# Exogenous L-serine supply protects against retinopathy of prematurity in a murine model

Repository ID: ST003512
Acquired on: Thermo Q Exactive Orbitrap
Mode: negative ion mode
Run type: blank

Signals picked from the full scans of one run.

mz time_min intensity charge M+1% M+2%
275.8709 12.55 1.6e4 - - -
158.0080 12.55 6.0e3 - - -
434.8626 12.57 1.1e4 - - -
192.9098 12.57 8.7e3 - - -
271.0559 12.57 8.0e3 - - -
450.8368 12.57 7.8e3 - - -
171.0049 12.57 7.2e3 - - -
176.9496 12.57 6.0e3 - - -
156.9347 12.59 2.7e4 - - -
232.9010 12.59 2.4e4 - - -
163.0718 12.59 2.3e4 - - -
352.8481 12.59 1.7e4 - - -
272.8820 12.59 1.2e4 - - -
289.0664 12.59 1.1e4 - - -
532.8393 12.59 1.1e4 - - -
338.9150 12.59 9.8e3 - - -
416.8269 12.59 9.7e3 - - -
84.7123 12.59 8.1e3 - - -
316.8828 12.59 7.4e3 - - -
236.8725 12.59 5.6e3 - - -
238.9056 12.61 9.0e3 - - -
434.8122 12.61 7.3e3 - - -
94.9963 12.64 1.3e4 - - -
460.0264 12.64 1.1e4 - - -
183.9984 12.66 1.6e4 - - -
196.9271 12.66 9.7e3 - - -
396.8520 12.66 7.6e3 - - -
330.9003 12.68 1.9e4 - - -
228.9197 12.68 1.8e4 - - -
485.1323 12.68 1.0e4 - - -
179.0181 12.68 1.0e4 - - -
332.0197 12.68 9.6e3 - - -
205.0339 12.68 7.7e3 - - -
513.1638 12.68 7.3e3 - - -
186.9634 12.68 6.5e3 - - -
390.8670 12.68 5.9e3 - - -
104.0339 12.71 2.6e4 - - -
195.9044 12.71 2.2e4 - - -
190.0720 12.71 1.4e4 - - -
253.9226 12.71 1.3e4 - - -
356.9978 12.71 1.1e4 - - -
372.8342 12.71 1.1e4 - - -
146.0443 12.71 1.0e4 - - -
95.0237 12.71 1.0e4 - - -
499.1479 12.71 8.6e3 - - -
330.8690 12.71 6.5e3 - - -
337.0334 12.71 6.2e3 - - -
183.0661 12.71 5.9e3 - - -
292.8679 12.71 5.8e3 - - -
257.2384 12.71 5.6e3 - - -
313.0027 12.73 1.4e4 - - -
184.9841 12.73 1.1e4 - - -
330.8908 12.73 9.8e3 - - -
146.0708 12.73 8.9e3 - - -
160.0501 12.73 8.2e3 - - -
133.0392 12.73 6.9e3 - - -
119.0600 12.73 6.1e3 - - -
118.9919 12.73 6.1e3 - - -
119.0235 12.73 6.1e3 - - -
174.0659 12.73 6.0e3 - - -
270.9241 12.75 3.7e4 - - -
356.9886 12.75 2.6e4 - - -
348.9011 12.75 2.6e4 - - -
144.0763 12.75 2.5e4 - - -
314.8694 12.75 2.2e4 - - -
332.8797 12.75 2.2e4 - - -
314.8944 12.75 1.3e4 - - -
256.8986 12.75 1.1e4 - - -
253.9130 12.75 9.4e3 - - -
350.8903 12.75 8.0e3 - - -
334.8688 12.77 2.3e4 - - -
102.0546 12.77 2.1e4 - - -
138.0657 12.77 1.2e4 - - -
255.9020 12.77 1.1e4 - - -
202.0720 12.77 8.7e3 - - -
437.1658 12.77 7.5e3 - - -
108.0382 12.80 1.2e4 - - -
174.9774 12.80 8.8e3 - - -
101.0050 12.80 7.4e3 - - -
87.2973 12.80 6.4e3 - - -
235.1691 12.80 6.2e3 - - -
218.9037 12.82 3.5e4 - - -
80.9639 12.82 3.1e4 - - -
445.0517 12.82 2.9e4 - - -
179.8810 12.82 2.5e4 - - -
185.8913 12.82 1.6e4 - - -
134.0448 12.82 1.0e4 - - -
197.8839 12.82 9.5e3 - - -
115.5804 12.82 7.5e3 - - -
69.9178 12.82 7.1e3 - - -
187.8895 12.82 6.9e3 - - -
157.3171 12.82 6.3e3 - - -
78.3553 12.82 6.2e3 - - -
314.8596 12.82 5.9e3 - - -
134.9144 12.84 2.3e4 - - -
98.9365 12.84 1.3e4 - - -
152.9160 12.84 1.2e4 - - -
97.2242 12.84 1.0e4 - - -
414.8349 12.84 1.0e4 - - -
337.9047 12.84 9.2e3 - - -
100.6825 12.84 9.0e3 - - -
462.3186 12.84 8.9e3 - - -
394.8356 12.84 7.5e3 - - -
185.1103 12.84 7.3e3 - - -
423.1504 12.84 6.9e3 - - -
118.9920 12.84 6.7e3 - - -
178.9112 12.84 6.2e3 - - -
238.8783 12.84 6.1e3 - - -
86.1878 12.84 5.8e3 - - -
330.8406 12.87 2.9e4 - - -
352.8316 12.87 2.5e4 - - -
276.8408 12.87 1.3e4 - - -
84.7125 12.87 1.3e4 - - -
78.3849 12.87 1.3e4 - - -
69.9178 12.87 1.2e4 - - -
78.3547 12.87 1.0e4 - - -
454.8183 12.87 1.0e4 - - -
198.9259 12.87 9.9e3 - - -
276.8749 12.87 9.7e3 - - -
115.5781 12.87 9.7e3 - - -
81.9519 12.87 9.4e3 - - -
221.9293 12.87 9.1e3 - - -
906.1291 12.87 8.9e3 - - -
157.3142 12.87 8.9e3 - - -
100.6815 12.87 7.6e3 - - -
226.5351 12.87 7.6e3 - - -
574.9918 12.87 7.4e3 - - -
174.8948 12.87 7.1e3 - - -
99.0186 12.87 6.9e3 - - -
187.2193 12.87 6.7e3 - - -
134.0708 12.87 6.6e3 - - -
69.8917 12.87 6.4e3 - - -
82.1573 12.87 6.1e3 - - -
214.0471 12.89 2.3e4 - - -
292.8936 12.89 1.9e4 - - -
374.8515 12.89 1.7e4 - - -
88.4894 12.89 1.3e4 - - -
78.3857 12.89 1.3e4 - - -
472.7804 12.89 1.1e4 - - -
353.9590 12.89 1.0e4 - - -
629.2586 12.89 8.8e3 - - -
218.9123 12.89 8.4e3 - - -
191.0924 12.89 6.8e3 - - -
78.4163 12.89 6.6e3 - - -
226.5326 12.89 6.5e3 - - -
84.7129 12.91 1.5e4 - - -
456.8066 12.91 1.2e4 - - -
100.9587 12.91 1.2e4 - - -
157.3157 12.91 9.4e3 - - -
134.0458 12.91 6.9e3 - - -
88.4907 12.91 6.9e3 - - -
97.2237 12.91 6.4e3 - - -
86.8508 12.91 6.1e3 - - -
117.0184 12.91 6.1e3 - - -
95.9508 12.91 6.0e3 - - -
81.1435 12.91 6.0e3 - - -
195.9301 12.93 1.4e4 - - -
330.8495 12.93 1.3e4 - - -
78.3862 12.93 9.4e3 - - -
232.8732 12.93 9.1e3 - - -
260.8382 12.93 9.1e3 - - -
279.6720 12.93 8.2e3 - - -
217.9074 12.93 6.2e3 - - -
94.0285 12.93 5.7e3 - - -
90.0085 12.95 3.5e4 - - -
157.0504 12.95 3.2e4 - - -
130.0396 12.95 3.1e4 - - -
505.9873 12.95 3.0e4 - - -
120.0553 12.95 2.9e4 - - -
171.0661 12.95 2.8e4 - - -
294.8853 12.95 1.7e4 - - -
189.0767 12.95 1.6e4 - - -
198.0771 12.95 1.5e4 - - -
202.0720 12.95 1.5e4 - - -
149.0454 12.95 1.3e4 - - -
214.0720 12.95 1.2e4 - - -
187.0611 12.95 1.1e4 - - -
89.0132 12.95 1.0e4 - - -
184.0615 12.95 1.0e4 - - -
156.0552 12.95 1.0e4 - - -
210.0771 12.95 9.8e3 - - -
228.0878 12.95 9.7e3 - - -
173.0453 12.95 9.7e3 - - -
134.0432 12.95 9.6e3 - - -
285.0093 12.95 9.0e3 - - -
204.0877 12.95 8.8e3 - - -
185.0818 12.95 8.6e3 - - -
96.0554 12.95 8.4e3 - - -
117.0192 12.95 8.0e3 - - -
100.6817 12.95 7.9e3 - - -
462.3099 12.95 7.5e3 - - -
221.9270 12.95 6.4e3 - - -
187.2176 12.95 6.4e3 - - -
172.0613 12.98 1.8e4 - - -
336.8667 12.98 1.4e4 - - -
88.4901 12.98 1.0e4 - - -
115.5789 12.98 6.5e3 - - -
158.9330 12.98 5.9e3 - - -
83.8190 12.98 5.8e3 - - -
120.0189 13.00 2.2e4 - - -
110.0346 13.00 2.2e4 - - -
123.0549 13.00 1.6e4 - - -
232.8916 13.00 1.2e4 - - -
352.9573 13.00 1.1e4 - - -
68.0129 13.00 1.0e4 - - -
276.8843 13.00 9.0e3 - - -
314.8946 13.00 8.5e3 - - -
188.0563 13.00 6.9e3 - - -
163.1113 13.00 6.4e3 - - -
274.8711 13.02 1.7e4 - - -
252.9411 13.02 1.5e4 - - -
287.9521 13.02 9.5e3 - - -
111.0550 13.02 7.8e3 - - -
348.9014 13.04 3.1e4 1 17 -
356.0400 13.04 2.2e4 - - -
259.9600 13.04 2.1e4 - - -
186.9634 13.04 1.7e4 - - -
330.8909 13.04 1.5e4 - - -
210.9709 13.04 1.0e4 - - -
334.8784 13.04 1.0e4 - - -
439.0750 13.04 8.8e3 - - -
275.9341 13.04 6.7e3 - - -
197.8936 13.04 5.9e3 - - -
141.0073 13.04 5.6e3 - - -
423.1598 13.07 1.0e4 - - -
366.9257 13.07 7.1e3 - - -
237.9780 13.07 6.7e3 - - -
254.9899 13.09 3.6e4 - - -
353.0032 13.09 2.8e4 - - -
118.9972 13.09 2.0e4 - - -
219.9768 13.09 1.4e4 - - -
357.9464 13.09 1.3e4 - - -
400.9883 13.09 1.3e4 - - -
275.9434 13.09 1.0e4 - - -
409.1443 13.09 9.8e3 - - -
377.9206 13.09 8.9e3 - - -
262.9521 13.09 8.4e3 - - -
336.9988 13.09 7.6e3 - - -
171.9091 13.09 6.8e3 - - -
270.9380 13.09 6.6e3 - - -
158.9238 13.09 6.4e3 - - -
154.9735 13.12 2.5e4 - - -
303.0117 13.12 2.2e4 - - -
247.0559 13.12 2.0e4 - - -
279.9439 13.12 1.6e4 - - -
340.9965 13.12 1.5e4 - - -
402.0095 13.12 1.2e4 - - -
357.9212 13.12 1.0e4 - - -
158.0457 13.12 8.0e3 - - -
198.9528 13.12 7.8e3 - - -
399.9024 13.12 7.6e3 - - -
121.0505 13.14 3.6e4 - - -
133.0505 13.14 2.5e4 - - -
92.0241 13.14 2.4e4 - - -
186.0771 13.14 2.0e4 - - -
82.0398 13.14 2.0e4 - - -
108.0189 13.14 1.6e4 - - -
162.0657 13.14 1.5e4 - - -
161.9922 13.14 1.3e4 - - -
177.0767 13.14 1.2e4 - - -
229.0454 13.14 1.0e4 - - -
213.0880 13.14 1.0e4 - - -
232.9511 13.14 1.0e4 - - -
319.9361 13.14 8.7e3 - - -
161.0454 13.14 8.7e3 - - -
742.0661 13.14 6.6e3 - - -
395.1285 13.14 6.3e3 - - -
318.9856 13.14 5.9e3 - - -
195.9907 13.14 5.8e3 - - -
148.0501 13.17 2.8e4 - - -
118.0397 13.17 2.4e4 - - -
174.0869 13.17 2.3e4 - - -
140.9815 13.17 2.2e4 - - -
134.0345 13.17 2.1e4 - - -
94.9623 13.17 1.6e4 - - -
175.0611 13.17 1.6e4 - - -
173.0818 13.17 9.0e3 - - -
133.0392 13.17 8.1e3 - - -
146.0345 13.17 7.7e3 - - -
174.0658 13.17 6.6e3 - - -
108.0553 13.17 6.1e3 - - -
93.0081 13.17 5.9e3 - - -
218.9874 13.17 5.7e3 - - -
336.0149 13.19 2.5e4 - - -
387.1163 13.19 1.0e4 - - -
135.0298 13.19 8.2e3 - - -
437.1753 13.21 7.6e3 - - -
201.9849 13.21 5.9e3 - - -
102.0547 13.24 3.7e4 - - -
176.9423 13.24 1.4e4 - - -
140.0409 13.24 7.5e3 - - -
179.0183 13.24 5.7e3 - - -
262.0558 13.26 1.6e4 - - -
261.0717 13.28 3.1e4 - - -
105.0445 13.28 2.3e4 - - -
94.9958 13.28 1.6e4 - - -
313.0028 13.28 1.3e4 - - -
216.0877 13.28 1.1e4 - - -
207.8284 13.28 1.1e4 - - -
183.0662 13.28 8.8e3 - - -
296.8682 13.28 8.5e3 - - -
78.9451 13.28 7.9e3 - - -
106.0593 13.28 6.9e3 - - -
374.8453 13.28 6.5e3 - - -
293.0438 13.28 6.1e3 - - -
243.0987 13.28 6.1e3 - - -
135.0549 13.28 5.6e3 - - -
122.0345 13.30 3.3e4 - - -
147.0661 13.30 1.8e4 - - -
121.0393 13.30 1.3e4 - - -
124.0501 13.30 1.2e4 - - -
149.0077 13.30 1.2e4 - - -
189.0389 13.30 1.1e4 - - -
95.0238 13.30 1.1e4 - - -
116.0240 13.30 9.0e3 - - -
152.9256 13.30 8.9e3 - - -
201.0768 13.30 8.4e3 - - -
160.0614 13.30 7.2e3 - - -
379.9284 13.30 6.9e3 - - -
200.0928 13.30 6.5e3 - - -
161.0818 13.30 6.2e3 - - -
211.0724 13.30 5.9e3 - - -
115.0386 13.30 5.7e3 - - -
80.9639 13.33 3.7e4 - - -
314.8789 13.33 3.5e4 - - -
184.9842 13.33 1.5e4 - - -
112.0390 13.33 7.1e3 - - -
275.0162 13.33 6.9e3 - - -
216.9271 13.35 3.0e4 - - -
235.9120 13.35 2.3e4 1 21 -
133.9903 13.35 2.3e4 - - -
175.9450 13.35 2.1e4 - - -
159.0661 13.35 2.0e4 - - -
96.9417 13.35 1.5e4 - - -
429.0863 13.35 1.3e4 - - -
144.0552 13.35 1.2e4 - - -
107.0237 13.35 1.1e4 - - -
161.0455 13.35 8.3e3 - - -
137.0342 13.35 6.5e3 - - -
142.0396 13.35 6.1e3 - - -
81.0445 13.37 2.2e4 - - -
146.0709 13.37 1.2e4 - - -
604.0688 13.37 1.1e4 - - -
232.9011 13.37 9.6e3 - - -
314.9042 13.37 9.3e3 - - -
163.0234 13.37 8.9e3 - - -
356.8603 13.37 8.5e3 - - -
579.0259 13.37 7.4e3 - - -
225.0881 13.37 7.1e3 - - -
323.1673 13.37 6.4e3 - - -
125.0342 13.37 6.3e3 - - -
106.0201 13.37 6.3e3 - - -
113.0342 13.37 6.2e3 - - -
224.8764 13.37 6.1e3 - - -
118.9922 13.37 6.0e3 - - -
390.9800 13.37 5.9e3 - - -
276.8941 13.40 1.6e4 - - -
236.9091 13.40 1.4e4 - - -
198.9819 13.40 1.4e4 - - -
118.9501 13.40 7.5e3 - - -
408.8776 13.40 7.2e3 - - -
500.1504 13.40 7.2e3 - - -
486.1344 13.40 7.0e3 - - -
96.9510 13.40 6.5e3 - - -
345.1291 13.40 6.2e3 - - -
137.9391 13.40 6.2e3 - - -
309.1519 13.40 6.1e3 - - -
294.8792 13.42 2.0e4 - - -
196.9273 13.42 1.8e4 - - -
289.1143 13.42 8.8e3 - - -
236.9867 13.42 6.2e3 - - -
238.8995 13.42 5.6e3 - - -
136.0502 13.44 2.4e4 - - -
116.9815 13.44 2.1e4 - - -
150.0658 13.44 1.8e4 - - -
163.0719 13.44 1.4e4 - - -
254.9197 13.44 1.3e4 - - -
136.9607 13.44 8.9e3 - - -
97.0393 13.44 7.4e3 - - -
134.0454 13.44 6.7e3 - - -
327.1896 13.44 6.2e3 - - -
227.0044 13.44 6.2e3 - - -
563.1094 13.44 5.9e3 - - -
183.9985 13.46 3.2e4 - - -
471.1170 13.46 1.1e4 - - -
156.9424 13.46 6.4e3 - - -
238.9092 13.46 6.0e3 - - -
196.9274 13.49 1.8e4 - - -
157.0128 13.49 1.6e4 - - -
258.9489 13.49 1.4e4 - - -
390.8672 13.49 1.4e4 - - -
314.8866 13.49 9.4e3 - - -
372.8565 13.49 9.3e3 - - -
285.0189 13.49 7.8e3 - - -
336.8862 13.49 7.4e3 - - -
255.0739 13.49 6.1e3 - - -
313.8894 13.51 1.3e4 - - -
514.1661 13.51 6.6e3 - - -
253.9226 13.53 2.0e4 1 24 -
419.0871 13.53 1.7e4 1 30 -
